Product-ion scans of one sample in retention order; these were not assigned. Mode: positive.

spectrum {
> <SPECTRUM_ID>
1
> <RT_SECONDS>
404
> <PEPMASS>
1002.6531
|MZ|I(rel)|
|:-:|:-:|
|522.3478|100|
|523.3588|31|
|496.3445|16|
|184.0709|14|
|518.3223|10|
|480.3031|6|
|519.3098|6|
|524.3752|5|
|519.3424|5|
|520.3217|5|
|497.3635|4|
|185.0724|2|
|504.3271|2|
|544.3162|2|
|520.3625|2|
|480.2529|1|
|482.2857|1|
|525.3884|1|
|545.3938|1|
|991.6786|1|
|185.1052|1|
|521.3362|1|
}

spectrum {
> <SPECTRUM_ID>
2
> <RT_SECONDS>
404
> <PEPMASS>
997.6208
|MZ|I(rel)|
|:-:|:-:|
|497.3040|100|
|496.3197|86|
|184.0787|83|
|496.2870|71|
|184.0586|67|
|522.3217|66|
|518.2708|59|
|498.3278|59|
|518.3147|55|
|104.1067|45|
|497.2177|31|
|496.4262|27|
|519.2532|24|
|518.1785|24|
|522.2415|23|
|497.1622|21|
|993.6390|18|
|496.1344|17|
|499.3388|16|
|498.4409|15|
|993.7201|14|
|518.1317|14|
}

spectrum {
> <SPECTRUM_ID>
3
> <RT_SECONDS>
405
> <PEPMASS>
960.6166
|MZ|I(rel)|
|:-:|:-:|
|480.3044|100|
|481.3085|28|
|339.2850|27|
|462.2949|17|
|340.2892|6|
|522.3518|5|
|482.3091|5|
|463.2988|4|
|184.0698|3|
|419.2487|3|
|523.3511|2|
|216.0628|1|
}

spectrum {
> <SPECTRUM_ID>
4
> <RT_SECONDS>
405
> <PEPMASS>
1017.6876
|MZ|I(rel)|
|:-:|:-:|
|496.3407|100|
|522.3571|99|
|184.0732|98|
|1017.6990|38|
|497.3454|29|
|523.3705|24|
|104.1063|13|
|540.3694|11|
|518.3223|7|
|185.0741|7|
|498.3376|6|
|541.3876|5|
|524.3677|4|
|625.4738|4|
|478.3266|4|
|496.2247|3|
|184.0212|3|
|536.3656|3|
|496.1236|3|
|541.3419|3|
|519.3068|3|
|544.3565|3|
}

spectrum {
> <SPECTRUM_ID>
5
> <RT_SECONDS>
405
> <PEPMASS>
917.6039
|MZ|I(rel)|
|:-:|:-:|
|480.3138|100|
|339.2907|52|
|438.3046|46|
|481.3177|26|
|462.3041|20|
|340.2960|13|
|439.3060|11|
|482.3226|6|
|419.2560|6|
|308.2923|5|
|266.2804|4|
|216.0625|4|
|463.3041|4|
|420.2791|4|
|440.2992|3|
|481.2314|3|
|284.2898|2|
|462.2256|2|
|395.2708|2|
|142.0231|2|
|198.0468|2|
|155.0125|2|
}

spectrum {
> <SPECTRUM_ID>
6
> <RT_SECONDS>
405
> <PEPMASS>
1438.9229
|MZ|I(rel)|
|:-:|:-:|
|480.3055|100|
|481.3122|29|
|522.3510|24|
|959.5921|16|
|496.3291|15|
|960.5998|8|
|480.2210|7|
|960.5561|7|
|523.3566|6|
|960.6519|5|
|482.3061|4|
|438.3047|4|
|959.4706|4|
|518.2825|4|
|497.3468|4|
|339.2877|3|
|481.2079|3|
|961.6005|3|
|959.7485|3|
|462.2912|3|
|960.7224|3|
|523.2726|3|
}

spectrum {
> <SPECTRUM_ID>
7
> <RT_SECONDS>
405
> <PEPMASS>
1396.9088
|MZ|I(rel)|
|:-:|:-:|
|480.3029|100|
|481.3065|22|
|438.2932|12|
|959.6011|10|
|917.5858|5|
|522.3481|5|
|439.2966|5|
|482.3134|4|
|960.6055|4|
|918.5894|4|
|462.2909|3|
|339.2798|2|
|961.5986|2|
|496.3313|2|
|483.3192|1|
|960.4935|1|
}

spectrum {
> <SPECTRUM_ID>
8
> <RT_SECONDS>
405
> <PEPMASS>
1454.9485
|MZ|I(rel)|
|:-:|:-:|
|496.3347|100|
|480.2978|44|
|497.3364|25|
|438.2959|13|
|481.3030|8|
|498.3335|7|
|522.3429|5|
|462.2913|4|
|976.6689|4|
|522.3095|4|
|917.5907|4|
|438.2501|4|
|502.2696|4|
|540.3689|4|
|975.6419|4|
|918.5627|3|
|497.2227|3|
|991.6537|3|
|498.3834|3|
|961.5750|3|
|104.1100|3|
|1017.6757|3|
}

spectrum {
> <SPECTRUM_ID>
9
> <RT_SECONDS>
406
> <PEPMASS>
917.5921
|MZ|I(rel)|
|:-:|:-:|
|480.3094|100|
|438.2986|56|
|339.2889|51|
|481.3115|26|
|462.3000|25|
|439.3009|11|
|340.2911|10|
|463.3028|7|
|419.2583|5|
|420.2830|5|
|308.2921|4|
|482.3185|3|
|284.2922|3|
|266.2851|3|
|216.0652|3|
|440.3003|3|
|341.2917|2|
|155.0096|2|
|198.0553|2|
|395.2602|2|
|265.2500|1|
|364.2617|1|
}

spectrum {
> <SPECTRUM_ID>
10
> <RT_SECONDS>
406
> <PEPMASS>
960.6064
|MZ|I(rel)|
|:-:|:-:|
|480.3046|100|
|339.2859|42|
|522.3497|29|
|481.3085|24|
|462.2938|19|
|184.0731|19|
|340.2898|9|
|523.3575|8|
|482.3180|5|
|419.2541|5|
|463.3025|5|
|216.0632|3|
|308.2909|2|
|464.3006|2|
|524.3592|2|
|523.2990|2|
|198.0513|2|
|496.3335|1|
|502.2810|1|
|155.0104|1|
|341.2932|1|
|185.0731|1|
}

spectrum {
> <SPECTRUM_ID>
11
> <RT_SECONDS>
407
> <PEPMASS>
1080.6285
|MZ|I(rel)|
|:-:|:-:|
|480.3071|100|
|481.3118|33|
|339.2878|26|
|462.2966|17|
|340.2900|9|
|419.2491|7|
|339.2399|7|
|482.3072|7|
|216.0599|5|
|462.2343|5|
|463.2860|4|
|482.2787|4|
|496.3442|2|
|522.3724|2|
|481.1770|2|
|155.0132|2|
|184.0712|2|
|483.3016|2|
|464.2786|2|
|463.2365|2|
|562.3743|1|
|280.3429|1|
}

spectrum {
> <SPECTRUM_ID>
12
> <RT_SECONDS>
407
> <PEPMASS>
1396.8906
|MZ|I(rel)|
|:-:|:-:|
|480.3086|100|
|481.3094|33|
|522.3564|21|
|438.2991|14|
|959.6165|9|
|917.5962|8|
|439.3053|6|
|960.6166|6|
|462.3017|5|
|523.3792|4|
|482.3189|4|
|496.3437|4|
|961.6161|4|
|522.2901|3|
|438.2417|3|
|918.6055|3|
|519.3223|2|
|502.3089|2|
|959.4814|2|
|463.3015|2|
|497.3584|2|
|496.2662|2|
}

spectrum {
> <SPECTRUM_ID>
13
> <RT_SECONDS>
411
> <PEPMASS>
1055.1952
|MZ|I(rel)|
|:-:|:-:|
|522.3536|100|
|523.3600|34|
|1043.7053|22|
|544.3339|20|
|1044.7074|14|
|524.3623|9|
|104.1073|8|
|545.3300|8|
|1045.7137|7|
|522.2076|4|
|523.3080|4|
|1043.6122|3|
|1046.7269|2|
|531.3516|2|
|580.3704|2|
|679.3496|2|
}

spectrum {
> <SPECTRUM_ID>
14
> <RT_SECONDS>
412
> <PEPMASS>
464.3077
|MZ|I(rel)|
|:-:|:-:|
|292.2967|100|
|310.3058|31|
|293.2979|18|
|155.0116|13|
|98.9840|10|
|464.3129|6|
|327.2928|5|
|311.3095|4|
|95.0804|3|
|173.0093|3|
|390.2757|3|
|111.1173|3|
|124.9998|3|
|109.0972|2|
|194.1937|2|
|261.2685|2|
|149.1326|2|
|190.9592|2|
|81.0736|2|
|157.0119|2|
|154.9766|2|
|266.2776|2|
}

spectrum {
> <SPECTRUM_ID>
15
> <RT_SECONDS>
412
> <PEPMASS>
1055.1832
|MZ|I(rel)|
|:-:|:-:|
|522.3529|100|
|544.3300|39|
|523.3587|29|
|1043.6992|19|
|545.3234|10|
|1044.6897|9|
|524.3597|9|
|1045.6954|8|
|525.3806|6|
|1039.6639|5|
|1044.7523|5|
|522.2889|4|
|342.3074|4|
|546.3398|4|
|596.3723|4|
}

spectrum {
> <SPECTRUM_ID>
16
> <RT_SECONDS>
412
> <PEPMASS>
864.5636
|MZ|I(rel)|
|:-:|:-:|
|544.3345|100|
|104.1065|33|
|545.3342|25|
|485.2625|18|
|486.2631|9|
|522.3555|6|
|546.3463|5|
|341.2975|4|
|86.0885|3|
|391.3379|3|
|228.1692|2|
|504.3320|2|
|544.0098|2|
}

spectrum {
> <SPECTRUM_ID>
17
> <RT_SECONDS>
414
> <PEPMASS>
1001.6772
|MZ|I(rel)|
|:-:|:-:|
|480.3345|100|
|522.3449|72|
|1001.6816|20|
|523.3480|20|
|481.3374|17|
|104.1061|13|
|184.0709|11|
|496.3321|8|
|464.2993|8|
|518.3025|7|
|583.4364|5|
|480.2356|5|
|504.3353|5|
|522.1815|5|
|524.3588|4|
|482.3429|4|
|240.0969|4|
|550.2791|3|
|534.3380|3|
|494.3410|3|
|503.2997|3|
|483.3688|3|
}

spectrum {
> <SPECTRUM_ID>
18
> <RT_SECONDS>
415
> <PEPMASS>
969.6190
|MZ|I(rel)|
|:-:|:-:|
|506.3174|100|
|464.3036|54|
|365.2988|38|
|507.3182|30|
|488.2905|22|
|506.2601|22|
|510.3385|20|
|502.3171|17|
|522.3470|14|
|184.0674|12|
|486.3082|11|
|465.3206|11|
|508.3272|10|
|366.2983|10|
|508.2725|10|
|496.3233|9|
|507.2393|9|
|489.3135|8|
|104.1074|8|
|443.2516|7|
|365.2498|6|
|465.2495|6|
}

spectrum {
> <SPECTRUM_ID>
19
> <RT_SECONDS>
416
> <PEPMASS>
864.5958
|MZ|I(rel)|
|:-:|:-:|
|544.3245|100|
|104.1082|55|
|485.2516|46|
|545.3282|33|
|546.3387|10|
|518.2665|9|
|486.2255|9|
|208.0018|6|
|146.9835|6|
|544.1872|6|
|502.3132|5|
|184.0723|5|
|545.1502|5|
|546.2710|5|
|105.1083|4|
|459.2405|4|
|518.3408|4|
|367.1321|3|
}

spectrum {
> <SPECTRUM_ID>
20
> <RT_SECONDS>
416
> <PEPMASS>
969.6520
|MZ|I(rel)|
|:-:|:-:|
|506.3206|100|
|464.3161|61|
|365.3005|31|
|488.3097|20|
|507.3353|20|
|510.3503|18|
|366.3017|14|
|502.2887|11|
|184.0747|9|
|509.2669|9|
|508.2831|9|
|508.3497|8|
|292.3015|8|
|465.3195|7|
|104.1090|7|
|173.0207|6|
|460.2329|6|
|522.3578|6|
|216.0635|5|
|465.2926|5|
|189.0920|5|
|505.3038|5|
}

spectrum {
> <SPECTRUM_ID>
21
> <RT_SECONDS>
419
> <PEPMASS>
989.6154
|MZ|I(rel)|
|:-:|:-:|
|464.3134|100|
|465.3176|20|
|341.3041|14|
|173.0200|11|
|526.3152|10|
|446.3014|9|
|198.0538|8|
|292.3003|8|
|421.2694|5|
|522.3431|5|
|509.2928|3|
|106.0428|3|
|310.3032|3|
|407.1365|3|
|527.3127|3|
|354.2910|3|
|228.7676|3|
|509.2095|3|
|468.3000|2|
|508.3166|2|
|311.3050|2|
|466.3219|2|
}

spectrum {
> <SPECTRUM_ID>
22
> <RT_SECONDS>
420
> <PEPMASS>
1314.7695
|MZ|I(rel)|
|:-:|:-:|
|526.3129|100|
|527.3187|31|
|1051.6185|30|
|1052.6450|17|
|510.3570|11|
|508.2917|7|
|496.3359|5|
|511.3538|5|
|341.2992|4|
|522.3571|4|
|1053.6422|4|
|528.3336|4|
|529.3223|4|
|528.3026|3|
|524.3688|3|
|508.3629|3|
|548.3014|2|
|512.3475|2|
|523.3622|2|
|548.3728|2|
|509.3257|2|
|549.3779|2|
}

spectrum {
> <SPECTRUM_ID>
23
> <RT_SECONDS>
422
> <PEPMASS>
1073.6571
|MZ|I(rel)|
|:-:|:-:|
|548.3641|100|
|548.2952|67|
|549.3716|29|
|549.3066|20|
|526.3203|7|
|526.2927|7|
|341.3040|6|
|550.3320|5|
|510.3473|4|
|527.3228|3|
|506.3586|3|
|551.3422|3|
|549.1917|2|
|550.2330|2|
|546.3514|2|
|1071.7402|2|
|104.1106|2|
|550.2719|2|
|508.3434|2|
|492.3542|2|
}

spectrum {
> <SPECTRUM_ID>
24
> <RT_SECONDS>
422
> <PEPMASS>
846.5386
|MZ|I(rel)|
|:-:|:-:|
|341.3038|100|
|421.2680|31|
|526.3109|21|
|342.3032|20|
|527.3113|15|
|354.2912|14|
|260.0496|12|
|508.2975|12|
|106.0495|11|
|528.3487|8|
|530.3603|7|
|526.2416|7|
|422.2382|6|
|422.2809|6|
|173.0130|4|
|139.1447|4|
|155.0121|4|
|508.1812|4|
|342.2339|4|
|526.1772|4|
|510.3286|3|
|88.0370|3|
}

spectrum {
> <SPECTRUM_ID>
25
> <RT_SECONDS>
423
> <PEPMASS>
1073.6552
|MZ|I(rel)|
|:-:|:-:|
|548.3627|100|
|548.2893|86|
|549.3703|33|
|549.2868|25|
|443.2440|7|
|550.2885|7|
|550.3705|6|
|104.1054|5|
|184.0692|5|
|341.2980|4|
|461.2621|3|
|506.3528|3|
|530.3489|3|
|532.3458|3|
|526.2999|2|
|508.2901|2|
|546.3425|2|
|508.3846|2|
|207.9939|2|
|578.2385|2|
|444.2486|2|
|550.2473|2|
}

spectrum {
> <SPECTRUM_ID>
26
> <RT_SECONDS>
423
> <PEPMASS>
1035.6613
|MZ|I(rel)|
|:-:|:-:|
|510.3440|100|
|511.3492|29|
|506.3491|24|
|508.3684|22|
|507.3217|13|
|184.0677|12|
|509.3733|11|
|548.3498|8|
|507.3780|8|
|526.3072|7|
|548.2742|7|
|104.0952|6|
|508.2837|5|
|570.3572|5|
|512.3411|5|
|496.3539|4|
|509.3030|4|
|570.3152|4|
|482.2823|4|
|365.2984|3|
|341.3139|3|
|550.2447|3|
}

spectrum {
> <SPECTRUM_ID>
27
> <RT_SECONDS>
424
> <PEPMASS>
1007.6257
|MZ|I(rel)|
|:-:|:-:|
|341.3013|100|
|482.3219|31|
|342.3078|19|
|483.3200|8|
|480.2993|4|
|343.3021|2|
|522.3484|2|
|526.3087|2|
|216.0610|2|
|482.2515|2|
|267.2680|2|
|464.3199|2|
|421.2748|1|
|106.0488|1|
|548.2770|1|
|342.2426|1|
|548.3673|1|
|497.3394|1|
|510.3642|1|
|155.0050|1|
|310.3145|1|
|484.3130|1|
}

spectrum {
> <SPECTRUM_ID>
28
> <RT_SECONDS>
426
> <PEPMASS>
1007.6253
|MZ|I(rel)|
|:-:|:-:|
|341.3023|100|
|482.3196|39|
|342.3063|22|
|483.3257|13|
|526.3054|5|
|522.3523|3|
|527.3077|3|
|464.3014|2|
|480.3011|2|
|216.0549|2|
|354.2999|1|
|508.2673|1|
|438.2929|1|
|484.3228|1|
|464.3397|1|
|421.2728|1|
|341.2137|1|
|343.3157|1|
|310.3040|1|
|106.0453|1|
|184.0816|1|
|484.2961|1|
}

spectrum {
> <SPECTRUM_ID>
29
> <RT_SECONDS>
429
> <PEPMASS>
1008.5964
|MZ|I(rel)|
|:-:|:-:|
|482.3250|100|
|341.3036|84|
|483.3262|38|
|342.3061|31|
|526.3128|20|
|421.2654|14|
|464.3140|13|
|482.2592|10|
|484.3467|8|
|342.3469|7|
|311.3113|6|
|480.3061|5|
|526.2316|5|
|343.3235|5|
|570.2882|5|
|527.3113|4|
|465.3054|4|
|184.0827|4|
|216.0858|4|
|267.2749|3|
|310.3100|3|
|523.3853|3|
}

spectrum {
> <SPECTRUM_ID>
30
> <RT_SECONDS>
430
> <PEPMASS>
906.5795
|MZ|I(rel)|
|:-:|:-:|
|341.3047|100|
|482.3225|80|
|464.3159|31|
|342.2979|21|
|483.3278|15|
|310.3089|11|
|465.3152|10|
|216.0635|10|
|421.2581|7|
|184.0694|7|
|343.3109|6|
|483.2903|6|
|527.2748|6|
|343.2760|6|
|422.2628|5|
|482.2144|5|
|341.2181|5|
}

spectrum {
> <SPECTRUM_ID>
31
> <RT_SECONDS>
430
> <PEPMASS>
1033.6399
|MZ|I(rel)|
|:-:|:-:|
|482.3162|100|
|341.3021|26|
|483.3285|23|
|464.3165|14|
|465.3128|12|
|549.2959|11|
|548.3631|10|
|548.2980|9|
|549.3668|9|
|504.2993|9|
|484.3362|8|
|526.3153|7|
|342.3048|7|
|553.3364|6|
|104.1063|6|
|505.3065|5|
|106.0506|5|
|558.3270|5|
|425.1099|4|
|547.3567|4|
|134.0618|4|
|461.2820|4|
}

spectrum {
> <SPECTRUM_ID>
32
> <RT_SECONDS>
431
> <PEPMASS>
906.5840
|MZ|I(rel)|
|:-:|:-:|
|482.3246|100|
|341.3022|59|
|464.3101|25|
|483.3222|23|
|310.3163|11|
|342.3035|11|
|465.3229|10|
|466.3085|9|
|216.0384|8|
|484.3248|7|
|184.0699|6|
|216.0669|6|
|343.3045|6|
|421.2736|6|
|464.2614|5|
|198.0532|4|
|482.4480|4|
|719.6500|4|
}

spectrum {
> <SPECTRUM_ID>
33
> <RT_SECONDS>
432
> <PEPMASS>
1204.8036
|MZ|I(rel)|
|:-:|:-:|
|482.3197|100|
|963.6287|24|
|483.3207|20|
|964.6228|15|
|482.2256|6|
|965.6277|4|
|464.3068|4|
|484.3228|4|
|963.4833|2|
|964.4983|2|
|341.2786|2|
|504.3582|2|
|484.2477|2|
|505.3007|2|
}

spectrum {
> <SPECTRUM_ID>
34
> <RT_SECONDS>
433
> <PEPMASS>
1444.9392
|MZ|I(rel)|
|:-:|:-:|
|963.6355|100|
|482.3239|63|
|964.6410|54|
|483.3274|16|
|965.6397|14|
|484.3268|4|
|482.2542|3|
|464.3222|2|
|964.5217|2|
|341.3027|2|
|967.6745|2|
|966.6276|2|
|964.4777|1|
}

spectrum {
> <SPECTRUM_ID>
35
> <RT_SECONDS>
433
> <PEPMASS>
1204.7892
|MZ|I(rel)|
|:-:|:-:|
|482.3214|100|
|963.6305|29|
|483.3303|23|
|964.6387|15|
|965.6434|5|
|484.3156|5|
|464.3045|4|
|964.4999|1|
|341.3071|1|
|342.3084|1|
}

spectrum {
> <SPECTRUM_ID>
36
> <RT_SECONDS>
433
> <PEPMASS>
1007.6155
|MZ|I(rel)|
|:-:|:-:|
|524.3659|100|
|184.0723|83|
|482.3162|41|
|525.3716|27|
|483.3199|9|
|522.3420|7|
|341.2961|7|
|464.3085|7|
|185.0787|5|
|526.2725|5|
|526.3795|5|
|484.3127|4|
|421.2627|4|
|184.0270|4|
|482.2181|4|
|185.0379|2|
|506.3428|2|
|523.3594|2|
|465.3033|2|
|504.2968|2|
|527.3047|2|
|525.2364|2|
}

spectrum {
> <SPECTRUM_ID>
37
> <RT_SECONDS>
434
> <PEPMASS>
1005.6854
|MZ|I(rel)|
|:-:|:-:|
|524.3699|100|
|184.0740|73|
|525.3724|24|
|482.3246|19|
|522.3506|7|
|341.3003|5|
|526.3835|4|
|464.3138|4|
|185.0790|4|
|526.3011|3|
|525.2985|3|
|483.3242|3|
|342.3064|2|
|482.2435|2|
|421.2708|2|
|506.3663|2|
|527.2875|2|
|465.3029|1|
|186.0867|1|
|466.3414|1|
|527.3690|1|
|526.2313|1|
}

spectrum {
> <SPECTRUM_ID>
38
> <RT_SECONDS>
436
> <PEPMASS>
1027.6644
|MZ|I(rel)|
|:-:|:-:|
|546.3513|100|
|547.3461|24|
|184.0678|16|
|482.3128|15|
|504.2967|15|
|544.3358|10|
|524.3707|9|
|525.3728|8|
|464.3116|8|
|548.3055|7|
|505.3076|7|
|548.3439|7|
|146.9860|6|
|545.3018|6|
|461.2609|4|
|296.2252|4|
}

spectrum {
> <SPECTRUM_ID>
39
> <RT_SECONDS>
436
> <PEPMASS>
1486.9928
|MZ|I(rel)|
|:-:|:-:|
|524.3687|100|
|525.3709|33|
|1005.6773|21|
|1006.6910|8|
|963.6785|6|
|1007.6309|5|
|964.6473|4|
|526.3788|4|
|524.2360|4|
|525.3110|4|
|690.2247|4|
|1008.7316|4|
|504.3001|4|
}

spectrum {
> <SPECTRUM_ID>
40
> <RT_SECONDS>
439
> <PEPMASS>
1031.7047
|MZ|I(rel)|
|:-:|:-:|
|524.3661|100|
|525.3693|34|
|184.0712|19|
|546.3428|13|
|104.1054|8|
|526.3740|5|
|508.3330|3|
|525.2994|3|
|547.3480|2|
|548.3661|2|
|506.3513|2|
|522.3572|2|
|525.1870|2|
|242.0383|1|
|509.3313|1|
|507.3747|1|
|553.1764|1|
}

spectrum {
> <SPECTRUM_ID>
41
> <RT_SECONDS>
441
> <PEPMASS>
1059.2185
|MZ|I(rel)|
|:-:|:-:|
|524.3680|100|
|1047.7334|34|
|546.3478|33|
|1048.7378|20|
|525.3737|19|
|547.3483|8|
|1049.7405|6|
|482.3186|5|
|184.0727|4|
|627.4665|3|
|524.2653|3|
|104.1056|3|
|526.3657|3|
|1050.7378|3|
|538.3852|3|
|547.1665|3|
|548.3790|2|
|609.4586|2|
|1048.6150|2|
}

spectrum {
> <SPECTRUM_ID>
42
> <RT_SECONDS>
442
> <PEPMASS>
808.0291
|MZ|I(rel)|
|:-:|:-:|
|546.3474|100|
|104.1064|50|
|547.3530|34|
|184.0697|13|
|487.2849|10|
|524.3721|8|
|548.3619|7|
|546.2719|4|
|489.2811|4|
|525.3754|4|
|488.2613|4|
|105.1128|3|
|523.3595|3|
|548.2374|3|
}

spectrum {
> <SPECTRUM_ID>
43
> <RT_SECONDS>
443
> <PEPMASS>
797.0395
|MZ|I(rel)|
|:-:|:-:|
|546.3474|100|
|524.3666|96|
|525.3727|40|
|547.3510|29|
|104.1070|20|
|487.2741|11|
|184.0696|8|
|526.3777|5|
|548.3640|4|
|627.4651|4|
|506.3460|3|
|488.2773|3|
|524.2896|3|
|546.2330|3|
|398.3878|2|
|489.2783|2|
|507.3448|2|
|86.0877|2|
|545.3268|2|
|520.3238|2|
|496.3285|1|
}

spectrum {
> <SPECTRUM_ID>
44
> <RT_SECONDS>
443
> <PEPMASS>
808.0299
|MZ|I(rel)|
|:-:|:-:|
|546.3513|100|
|184.0728|26|
|104.1068|24|
|547.3455|24|
|524.3672|13|
|487.2821|11|
|105.1097|10|
|546.2709|8|
|525.3702|5|
|549.3652|5|
|213.0411|4|
|488.2713|4|
|546.1405|4|
|490.2985|3|
}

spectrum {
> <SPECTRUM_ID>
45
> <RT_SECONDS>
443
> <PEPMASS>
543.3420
|MZ|I(rel)|
|:-:|:-:|
|487.2753|100|
|104.1067|38|
|488.2789|8|
|146.9801|5|
|355.3214|4|
|341.3011|4|
|105.1096|2|
|487.1779|2|
|155.0078|2|
|356.3239|2|
|86.0966|1|
|281.2816|1|
|506.3598|1|
}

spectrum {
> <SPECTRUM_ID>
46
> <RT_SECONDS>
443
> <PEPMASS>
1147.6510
|MZ|I(rel)|
|:-:|:-:|
|524.3671|100|
|525.3721|42|
|526.3690|11|
|104.1076|10|
|546.3544|5|
|184.0691|5|
|506.3558|4|
|606.2745|3|
|523.0298|2|
|1114.6366|2|
}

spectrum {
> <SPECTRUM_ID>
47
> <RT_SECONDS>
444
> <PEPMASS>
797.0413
|MZ|I(rel)|
|:-:|:-:|
|524.3659|100|
|546.3482|83|
|547.3527|31|
|525.3741|27|
|104.1050|16|
|487.2780|9|
|184.0740|9|
|548.3512|4|
|488.2851|4|
|526.3805|4|
|546.2618|3|
|506.3529|3|
|489.2707|2|
|533.6887|2|
|526.2440|2|
|627.4822|2|
}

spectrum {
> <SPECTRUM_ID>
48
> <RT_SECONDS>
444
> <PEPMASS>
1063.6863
|MZ|I(rel)|
|:-:|:-:|
|524.3679|100|
|525.3676|33|
|546.3494|27|
|104.1065|23|
|547.3521|16|
|184.0673|6|
|1048.7211|6|
|526.3719|6|
|546.2654|5|
|187.1088|4|
|524.2704|4|
|339.2963|4|
|487.2640|4|
|1047.7208|4|
|166.0713|3|
|629.5027|3|
}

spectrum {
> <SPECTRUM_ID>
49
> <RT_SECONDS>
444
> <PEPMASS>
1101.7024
|MZ|I(rel)|
|:-:|:-:|
|524.3721|100|
|525.3708|34|
|546.3516|22|
|104.1052|14|
|184.0707|9|
|526.3684|9|
|547.3500|6|
|86.0962|6|
|506.3590|5|
|1069.6643|5|
|496.3520|5|
}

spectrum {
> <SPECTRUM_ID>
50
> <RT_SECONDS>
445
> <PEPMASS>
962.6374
|MZ|I(rel)|
|:-:|:-:|
|524.3687|100|
|525.3657|22|
|184.0732|16|
|104.1055|13|
|524.3179|8|
|526.3807|7|
|496.3331|4|
|546.3452|4|
|105.1094|3|
|497.3527|3|
|506.3755|3|
|341.2959|3|
|528.3870|3|
|525.3196|3|
|527.3748|3|
|258.1107|2|
|506.3138|2|
|315.9242|2|
|525.2604|2|
}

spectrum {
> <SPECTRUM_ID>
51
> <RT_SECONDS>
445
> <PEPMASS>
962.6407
|MZ|I(rel)|
|:-:|:-:|
|524.3713|100|
|525.3757|39|
|184.0727|28|
|526.3708|8|
|104.1069|6|
|496.3342|5|
|506.3636|5|
|546.3646|4|
|497.3381|3|
|482.3290|3|
|527.3754|3|
|186.0798|3|
|314.2852|2|
|546.3262|2|
|524.1796|2|
}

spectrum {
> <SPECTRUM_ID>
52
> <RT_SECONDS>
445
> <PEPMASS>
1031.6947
|MZ|I(rel)|
|:-:|:-:|
|524.3689|100|
|546.3485|37|
|525.3726|35|
|104.1074|19|
|547.3460|12|
|526.3740|8|
|184.0706|6|
|487.2737|2|
|525.3235|2|
|508.3806|2|
}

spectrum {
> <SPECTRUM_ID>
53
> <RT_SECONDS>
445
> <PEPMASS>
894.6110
|MZ|I(rel)|
|:-:|:-:|
|546.3506|100|
|547.3615|34|
|487.2799|33|
|104.1064|27|
|372.3087|7|
|488.2793|6|
|548.3577|5|
|525.3759|5|
|546.2679|4|
|547.2684|4|
|184.0678|4|
|419.3654|4|
|570.3403|4|
|725.5480|4|
|496.3243|4|
}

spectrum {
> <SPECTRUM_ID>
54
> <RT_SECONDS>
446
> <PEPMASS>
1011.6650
|MZ|I(rel)|
|:-:|:-:|
|546.3498|100|
|547.3571|47|
|524.3672|32|
|104.1046|22|
|525.3842|12|
|551.3965|9|
|184.0687|8|
|548.3571|8|
|341.2962|7|
|482.3305|7|
|211.1408|7|
|546.2699|5|
|461.2734|5|
|525.3331|5|
}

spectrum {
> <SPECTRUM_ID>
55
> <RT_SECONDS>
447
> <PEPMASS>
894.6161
|MZ|I(rel)|
|:-:|:-:|
|546.3528|100|
|547.3491|29|
|487.2782|26|
|104.1098|18|
|488.2830|15|
|276.1570|6|
|546.2620|6|
|548.3560|6|
|184.0751|5|
|142.0224|5|
|488.1780|5|
}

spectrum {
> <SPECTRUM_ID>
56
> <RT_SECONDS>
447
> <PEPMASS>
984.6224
|MZ|I(rel)|
|:-:|:-:|
|546.3477|100|
|524.3755|31|
|547.3567|28|
|550.3852|16|
|104.1061|11|
|548.3650|9|
|487.2823|8|
|525.3772|6|
|184.0748|6|
|573.3680|5|
|548.3068|5|
|104.0852|5|
|510.2976|5|
|488.2808|5|
|466.3255|5|
|518.3113|4|
}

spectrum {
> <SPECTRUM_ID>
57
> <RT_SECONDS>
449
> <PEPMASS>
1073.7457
|MZ|I(rel)|
|:-:|:-:|
|550.3853|100|
|524.3667|39|
|551.3834|23|
|1073.7524|22|
|572.3721|22|
|525.3787|20|
|546.3519|14|
|184.0735|8|
|547.3403|7|
|524.2912|6|
|105.1068|6|
|551.3194|6|
|104.1061|6|
|725.5659|5|
|929.9796|5|
|466.3237|4|
}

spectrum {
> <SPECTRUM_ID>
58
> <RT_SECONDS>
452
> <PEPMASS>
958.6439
|MZ|I(rel)|
|:-:|:-:|
|550.3831|100|
|184.0704|37|
|551.3873|31|
|546.3612|28|
|104.1060|25|
|547.3599|17|
|552.3876|13|
|524.3941|12|
|487.2889|11|
|532.3694|7|
|546.3213|7|
|524.3605|7|
|548.3699|7|
|532.3389|6|
|341.2980|6|
|550.2664|6|
|311.2105|6|
|518.3185|5|
|224.0432|5|
|413.9811|4|
|647.3038|4|
}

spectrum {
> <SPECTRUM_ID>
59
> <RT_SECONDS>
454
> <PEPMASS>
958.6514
|MZ|I(rel)|
|:-:|:-:|
|550.3869|100|
|551.3866|34|
|104.1060|30|
|546.3500|28|
|496.3387|19|
|477.3650|11|
|547.3408|10|
|184.0712|9|
|518.3110|8|
|488.2770|8|
|548.2901|8|
|369.3389|8|
|522.3485|7|
|548.3671|7|
|952.2302|7|
|487.2509|6|
|572.3661|6|
|798.5566|5|
}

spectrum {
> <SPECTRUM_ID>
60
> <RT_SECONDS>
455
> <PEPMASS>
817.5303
|MZ|I(rel)|
|:-:|:-:|
|169.0261|100|
|113.0004|22|
|409.2680|19|
|487.2747|8|
|170.0263|8|
|411.2939|7|
|184.0781|7|
|297.2860|7|
|167.1827|6|
|187.0392|5|
|489.2812|5|
|351.2498|5|
|123.1131|4|
|410.2833|4|
|412.2875|4|
|109.1025|4|
|168.9984|4|
|219.1998|4|
|185.0335|4|
|221.2251|4|
|125.1296|3|
|162.9057|3|
}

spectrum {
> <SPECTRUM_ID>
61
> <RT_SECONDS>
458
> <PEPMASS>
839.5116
|MZ|I(rel)|
|:-:|:-:|
|431.2489|100|
|432.2520|48|
|433.2682|31|
|184.0759|18|
|183.0366|8|
|209.0170|7|
|328.9751|6|
|192.0112|6|
|113.0035|5|
}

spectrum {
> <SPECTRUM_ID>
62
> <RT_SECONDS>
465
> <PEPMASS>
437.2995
|MZ|I(rel)|
|:-:|:-:|
|112.9981|100|
|169.0303|18|
|155.0128|12|
|112.9762|10|
|266.2744|9|
|113.9934|7|
|139.0154|6|
|269.1166|6|
|241.2761|6|
|225.1626|5|
|109.1005|5|
}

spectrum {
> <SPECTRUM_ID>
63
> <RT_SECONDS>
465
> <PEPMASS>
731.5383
|MZ|I(rel)|
|:-:|:-:|
|184.0712|100|
|377.2668|37|
|378.2708|15|
|357.2362|7|
|401.2747|4|
|374.2637|3|
|459.2398|3|
|104.1066|3|
|595.2462|3|
}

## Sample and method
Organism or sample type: Mus musculus
Acquired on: maXis
Study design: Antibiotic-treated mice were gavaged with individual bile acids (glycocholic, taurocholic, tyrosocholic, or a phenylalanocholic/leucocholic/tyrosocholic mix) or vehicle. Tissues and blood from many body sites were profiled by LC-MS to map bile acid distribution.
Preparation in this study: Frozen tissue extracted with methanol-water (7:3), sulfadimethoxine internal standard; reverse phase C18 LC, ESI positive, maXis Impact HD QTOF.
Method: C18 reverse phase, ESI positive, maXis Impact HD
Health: healthy
Material: colon
Extract: methanol-water (7:3)
Background: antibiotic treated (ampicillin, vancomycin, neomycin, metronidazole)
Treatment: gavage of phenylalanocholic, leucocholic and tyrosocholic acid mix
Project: Antibiotic Mice All Tissue
Repository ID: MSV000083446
